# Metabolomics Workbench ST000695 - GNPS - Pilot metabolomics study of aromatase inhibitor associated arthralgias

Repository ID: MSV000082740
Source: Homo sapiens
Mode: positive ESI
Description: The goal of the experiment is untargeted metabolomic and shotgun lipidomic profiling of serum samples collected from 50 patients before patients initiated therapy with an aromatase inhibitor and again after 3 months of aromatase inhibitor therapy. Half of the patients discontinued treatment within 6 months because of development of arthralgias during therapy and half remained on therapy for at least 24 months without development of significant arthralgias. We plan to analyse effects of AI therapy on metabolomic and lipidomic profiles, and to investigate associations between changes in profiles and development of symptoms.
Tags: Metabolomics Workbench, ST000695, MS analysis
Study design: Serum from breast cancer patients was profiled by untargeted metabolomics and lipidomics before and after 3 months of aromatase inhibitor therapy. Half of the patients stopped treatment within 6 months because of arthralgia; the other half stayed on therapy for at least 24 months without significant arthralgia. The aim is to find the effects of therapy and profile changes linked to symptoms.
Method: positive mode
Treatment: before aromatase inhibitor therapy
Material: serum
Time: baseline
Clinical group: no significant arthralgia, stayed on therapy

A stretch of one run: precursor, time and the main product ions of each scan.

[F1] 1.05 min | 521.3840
INTENSE, >40%:
504.2354 521.3893
MODERATE, 10-40%:
147.1221 512.8726
FAINT, <10%:
59.0531 69.0780 89.0582 93.0088 98.9831 101.0587 103.0741 115.1153 133.0939 159.1393 191.1254 203.1614 217.1036 218.1005 247.2103 249.1713 261.2098 447.1644 448.1644 512.8597

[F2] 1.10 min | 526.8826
INTENSE, >40%:
322.9243 526.8857
MODERATE, 10-40%:
204.9826 468.3174 491.3780
FAINT, <10%:
98.9820 177.1096

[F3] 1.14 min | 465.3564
INTENSE, >40%:
429.3266 465.3585
MODERATE, 10-40%:
163.1469 195.0442 337.1741 405.1690 448.1204 448.2085
FAINT, <10%:
59.0656 159.1135 432.0884

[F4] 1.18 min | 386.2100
INTENSE, >40%:
313.1188 369.1973
MODERATE, 10-40%:
119.0858 159.0801 159.1187 173.1319 201.1284 215.1418 219.1376
FAINT, <10%:
57.0716 85.0288 131.0876 133.0611 135.0829 142.0861 145.1026 147.0803 156.0933 157.0991 158.1105 171.1158 171.1278 173.0904 175.1100 183.1096 187.1111 189.1320 219.1741 257.0569 315.2594 326.1651 327.0782 333.2745 335.2440 369.1295 370.6971

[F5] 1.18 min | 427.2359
INTENSE, >40%:
427.2375
MODERATE, 10-40%:
59.0642
FAINT, <10%:
249.1689 266.1557 391.3387

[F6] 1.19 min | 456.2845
INTENSE, >40%:
456.2836
MODERATE, 10-40%:
59.0625 156.1381
FAINT, <10%:
60.0664 81.0754 98.0951 98.9763 114.0914 121.1067 133.0704 137.1030 210.9464 235.2112 253.2118 279.2360 303.2230 320.9115 322.9215 357.3204 375.3199 396.1935 397.1980 403.3197 421.3308 438.9490 438.9845 439.3406

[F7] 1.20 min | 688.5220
INTENSE, >40%:
688.5183
MODERATE, 10-40%:
274.2740 494.3206
FAINT, <10%:
115.1085 115.1184 145.1228 159.1369 173.1458 173.1588 184.0705 217.1864 272.2568 494.2883 597.2369 653.2648 653.2933 671.3182 671.4902 671.5230

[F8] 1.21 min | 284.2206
INTENSE, >40%:
98.9864 267.1710 284.2228
MODERATE, 10-40%:
116.0355 155.0472 211.1085
FAINT, <10%:
57.0716 71.0840 99.0465 105.0698 114.9624 177.1245 193.1095 239.1522 267.2342

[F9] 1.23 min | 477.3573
INTENSE, >40%:
477.3584
MODERATE, 10-40%:
421.3224 441.3762 462.2971 468.8448 468.8601
FAINT, <10%:
59.0546 103.0760 115.1086 133.0876 159.1365 173.1565 205.1421 217.1783 462.2842

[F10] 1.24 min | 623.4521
INTENSE, >40%:
623.4552
MODERATE, 10-40%:
614.9459
FAINT, <10%:
59.0556 89.0635 101.0936 103.0793 115.1127 133.0838 133.0949 145.1252 147.1001 159.1372 161.1197 173.1522 175.1347 191.1266 193.1389 235.1478 247.1915 285.7141 319.2492 465.2296 470.3303 606.3890

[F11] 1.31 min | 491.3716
INTENSE, >40%:
195.0333 473.3624 491.3700
MODERATE, 10-40%:
116.9632 184.0760 437.3438
FAINT, <10%:
59.0626 134.0677 135.0787

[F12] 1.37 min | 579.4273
INTENSE, >40%:
521.3392
MODERATE, 10-40%:
184.0727 520.3406 579.4276
FAINT, <10%:
104.1069 119.0882 159.1337 185.0779 195.0338 396.1013 451.1673 452.1697 502.3523 503.3260 534.2648 562.2741 562.4171 570.9102

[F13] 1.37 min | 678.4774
INTENSE, >40%:
678.4699
MODERATE, 10-40%:
618.3091 661.4518
FAINT, <10%:
59.0541 87.0442 89.0614 104.1093 133.0856 175.1063 177.1080 209.1159 221.1311 247.2045 291.2288 484.1168 535.3032 558.2924 616.2347 617.1844 618.1793 619.3392 643.4505

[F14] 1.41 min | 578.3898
INTENSE, >40%:
520.3395
MODERATE, 10-40%:
184.0731 578.3931
FAINT, <10%:
104.1075 395.1009 451.1661 502.3279 561.2746

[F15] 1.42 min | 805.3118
INTENSE, >40%:
805.3115
MODERATE, 10-40%:
435.1182
FAINT, <10%:
115.1125 159.1393 379.0554 417.1038 419.0924 433.1040 434.1235 435.4148 437.3222 453.1376 509.1946 520.3391 521.2557 542.3217 599.1416 641.2720 641.3057

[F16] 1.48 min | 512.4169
INTENSE, >40%:
477.3976 495.3989 512.4165
MODERATE, 10-40%:
317.2479 318.1876 417.3737 431.3944 441.3651 441.3826 459.3799
FAINT, <10%:
89.0651 101.0600 121.1068 135.1117 161.1269 184.0731 201.1662 209.1527 239.2067 271.2426 317.1773 327.1920 327.2139 327.2712 331.2585 357.3140 367.3545 413.3760 431.5310 454.1605 477.3614 495.0883 495.1111 495.2257 495.3293 495.4364

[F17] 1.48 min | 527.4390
INTENSE, >40%:
527.4420
MODERATE, 10-40%:
59.0627
FAINT, <10%:
86.0987 104.1053 113.0973 120.0901 177.1198 184.0734 195.0354 196.0428 219.1765 239.0005 327.2051 371.1893 386.2506 386.2673 386.2839 455.1927 467.1642 467.1948 468.2707 468.2804 497.7800 502.3286 509.2910 510.2995 510.3745

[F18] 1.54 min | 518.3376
INTENSE, >40%:
313.2747 459.2482
MODERATE, 10-40%:
146.9816
FAINT, <10%:
86.0964 516.6578

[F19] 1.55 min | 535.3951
INTENSE, >40%:
535.3955
MODERATE, 10-40%:
475.1631 476.2252 490.2315 494.0997
FAINT, <10%:
59.0516 105.0699 162.9551 195.0361 249.1104 255.1583 279.1054 317.1886 339.2460 339.2600 341.1909 370.1796 383.1542 414.9491 419.2314 420.1538 462.1459 473.1360 474.9398 475.1843 475.2234 478.0679 479.2599 481.3796 482.3649 489.2184 500.3864 517.3893 518.2052 518.3939 526.8902

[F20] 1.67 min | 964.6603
INTENSE, >40%:
518.3223
MODERATE, 10-40%:
496.3408
FAINT, <10%:
459.2525 497.3437 498.3539 516.6712

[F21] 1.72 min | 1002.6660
INTENSE, >40%:
1002.6589
MODERATE, 10-40%:
496.3383 518.3247 991.6709
FAINT, <10%:
104.1094 184.0710 459.2513 478.3195 478.3371 497.3507 534.2700 534.2892 536.3029

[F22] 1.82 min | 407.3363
INTENSE, >40%:
239.1492
MODERATE, 10-40%:
89.0602 123.1162 133.0874 149.0227 177.1141 195.0376 279.2389 282.0524 308.2592 344.2402 347.1853 347.2132 354.2732 362.2556 372.3356 390.2861
FAINT, <10%:
57.0721 98.9820 195.1202 207.0276 223.0655 224.0639 232.9888 249.0616 253.2507 263.0989 286.9754 297.0817 298.0786 308.2224 325.1574 326.2276 349.2703 372.2825 377.6732

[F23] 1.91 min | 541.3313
INTENSE, >40%:
541.3334
MODERATE, 10-40%:
184.0757 219.1755 281.2478 339.3046 488.4249 496.3405 505.4181 506.4273 523.4336 524.4434
FAINT, <10%:
89.0739 104.1063 163.1163 189.1611 195.0378 207.1757 240.0939 299.2539 317.2621 317.2698 319.2253 321.2058 321.2407 393.1644 407.3879 435.1860 457.2073 481.1733 487.4285 501.2033 504.3464 511.7976 523.3483 523.4564 539.6447

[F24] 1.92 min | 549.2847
INTENSE, >40%:
549.2856
MODERATE, 10-40%:
59.0623
FAINT, <10%:
86.0982 119.0809 124.9957 184.0654 184.0766 185.0793 195.0361 196.0370 251.2063 328.2869 355.2190 355.2895 435.1674 437.1869 452.3623 452.4073 531.4185 531.4510 547.5147

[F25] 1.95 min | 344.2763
INTENSE, >40%:
327.0796
MODERATE, 10-40%:
256.2269 302.2348 327.2051 344.2814
FAINT, <10%:
57.0740 85.1052 98.9840 101.0683 116.0360 132.9901 152.0629 153.0687 168.0600 175.0207 175.0347 187.0410 215.0280 215.0815 217.0839 228.2352 229.0845 229.1059 233.0323 233.0470 241.2315 243.0986 257.1189 257.1266 271.1386 281.2909 284.2234 285.1469 287.0805 309.2101 327.2971

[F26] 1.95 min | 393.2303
INTENSE, >40%:
149.0246 334.1684
MODERATE, 10-40%:
69.0707 335.1801 358.2662 376.3618
FAINT, <10%:
59.0645 376.2632

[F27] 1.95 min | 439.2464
INTENSE, >40%:
319.1947
MODERATE, 10-40%:
337.2048 379.2171 439.2482
FAINT, <10%:
107.0849 133.0629 135.0803 159.1192 161.1327 199.1159 207.1049 263.1296 305.1810 318.1754 320.1980

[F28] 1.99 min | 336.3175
INTENSE, >40%:
151.0965 319.2877 336.3189
MODERATE, 10-40%:
89.0602
FAINT, <10%:
57.0712 67.0573 69.0724 71.0852 81.0722 83.0869 85.1030 95.0861 97.1008 107.0684 109.1021 121.1013 133.0853 161.1304 165.1641 169.1603 169.2039 219.2085 221.2285 252.2264 301.2874 319.2170

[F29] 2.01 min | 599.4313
INTENSE, >40%:
319.1942
MODERATE, 10-40%:
337.2040
FAINT, <10%:
59.0632 104.1080 163.1122 179.1057 195.0342 217.0096 219.1729 240.2690 241.2690 255.2296 318.1786 325.1985 364.1904 371.2251 372.2330 379.2809 470.2170 470.2350 479.1530 489.2450 489.2615 502.0959 512.3580 526.2887 531.2818 539.2503 564.4695 572.2739 582.2244 582.3618

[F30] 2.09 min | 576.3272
INTENSE, >40%:
531.2753 576.3340
MODERATE, 10-40%:
119.0860 263.1287 397.2012
FAINT, <10%:
59.0611 83.0519 129.0624 133.0656 135.0803 157.1004 184.0701 215.1260 235.1472 237.1630 243.0997 247.1325 253.1551 307.1152 341.2686 367.1812 411.1828 415.2289 479.4070 487.3177 496.4168 496.4380 518.2690 518.2994 520.3454 520.3739 538.5166 558.4516 559.2908 559.3797 559.4376

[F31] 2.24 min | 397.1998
INTENSE, >40%:
119.0840 315.1628 397.2009
MODERATE, 10-40%:
149.0230 175.0131 295.2015 296.1961 356.1805 380.2137
FAINT, <10%:
71.0864 101.0589 104.0589 119.1056 129.0532 133.0654 133.0836 135.0767 135.0859 150.0241 158.9733 160.9890 161.0994 169.0290 171.1125 173.0917 187.0015 189.0209 196.1263 197.1324 263.1425 314.2060 333.1642 333.1784 335.2916 352.3312 356.2073

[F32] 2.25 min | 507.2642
INTENSE, >40%:
377.0926 378.0952 434.1574 490.2213
MODERATE, 10-40%:
321.0290 322.0320 433.1548
FAINT, <10%:
129.0110 147.0199 148.0241 165.0303 175.0149 241.0618 242.0652 272.2094 336.1809 432.7683 489.2079

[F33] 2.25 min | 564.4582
INTENSE, >40%:
529.4255 547.4353
MODERATE, 10-40%:
397.3082 415.3197 433.3327 493.4093 504.1990 511.4162 547.2676
FAINT, <10%:
76.0772 119.0851 133.0647 171.1199 184.0715 231.1829 243.2107 255.2098 263.1895 279.2338 283.1923 283.2141 291.2363 311.2277 339.2559 340.2549 375.3280 403.3736 413.2085 413.3465 447.3493 493.3853 504.1895 505.2397 505.2644 547.2542 562.6320

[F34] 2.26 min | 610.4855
INTENSE, >40%:
279.2321 575.4669 593.4799
MODERATE, 10-40%:
277.2159 295.2241 313.2385 403.3542 539.4492 557.4580 593.1967
FAINT, <10%:
109.1027 137.1334 155.1076 171.1048 185.1173 243.2146 245.2256 263.2447 295.1903 297.2423 307.2578 315.2511 389.3431 391.3596 401.3457 407.3476 421.3742 445.3340 447.3431 461.3609 475.3766 489.2282 490.2308 511.4497 550.2354 591.5807

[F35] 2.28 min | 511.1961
INTENSE, >40%:
511.2007
MODERATE, 10-40%:
184.0739 455.1371
FAINT, <10%:
104.1095 125.0018 185.0775 251.2020 252.2043 295.1966 493.3505 494.3841 509.5616

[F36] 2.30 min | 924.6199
INTENSE, >40%:
377.3270 394.3530
MODERATE, 10-40%:
195.1222 924.6250
FAINT, <10%:
133.0861 177.1114 217.0152 411.0494 412.0486 435.3705 510.3672 531.2765 546.3538 548.3048 651.3835 668.2570 668.2952 668.3762 669.3961 804.3768 804.5485 847.5729 847.6266 864.6037 865.6102 865.6387 883.5713 907.6441

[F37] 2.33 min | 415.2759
INTENSE, >40%:
295.1949
MODERATE, 10-40%:
313.2045 355.2180 415.2815
FAINT, <10%:
119.0842 296.1984 301.1440 303.0809 312.1925 314.1705 314.2085 331.2154 373.2320 397.3480

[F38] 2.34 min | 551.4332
INTENSE, >40%:
295.1927 534.2881 551.4365
MODERATE, 10-40%:
119.0857 120.0894 238.1670 313.2029
FAINT, <10%:
59.0624 92.0693 121.0941 133.0646 134.0647 135.0857 233.9857 235.1551 236.1519 237.1640 252.9976 264.1342 280.1265 281.1165 297.1262 309.1402 310.1454 331.2214 356.2913 357.2781 399.2042 412.1805 413.1826 491.1251 491.2270 491.2520 510.1830 516.2697 533.2734

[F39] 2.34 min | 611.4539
INTENSE, >40%:
295.1953 551.4357 576.4717 594.4839
MODERATE, 10-40%:
279.2331 280.2354 313.2061 404.3590 558.4597
FAINT, <10%:
167.1038 173.1342 259.2018 277.2185 278.2184 294.2286 296.2247 298.2502 314.2431 355.2205 356.0654 373.2289 389.3367 390.3566 392.3626 403.3620 417.1597 448.3730 464.3837 491.2332 522.4418 522.4547 540.4408 549.6705 569.4369 593.3813 594.4033

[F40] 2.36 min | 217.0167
INTENSE, >40%:
217.0194
MODERATE, 10-40%:
155.0697 173.0801
FAINT, <10%:
55.0570 59.0517 69.0329 83.0535 98.9753 111.0434 113.0553 115.9579 133.9714 157.0222 157.9747 175.9891 182.1283 199.1027
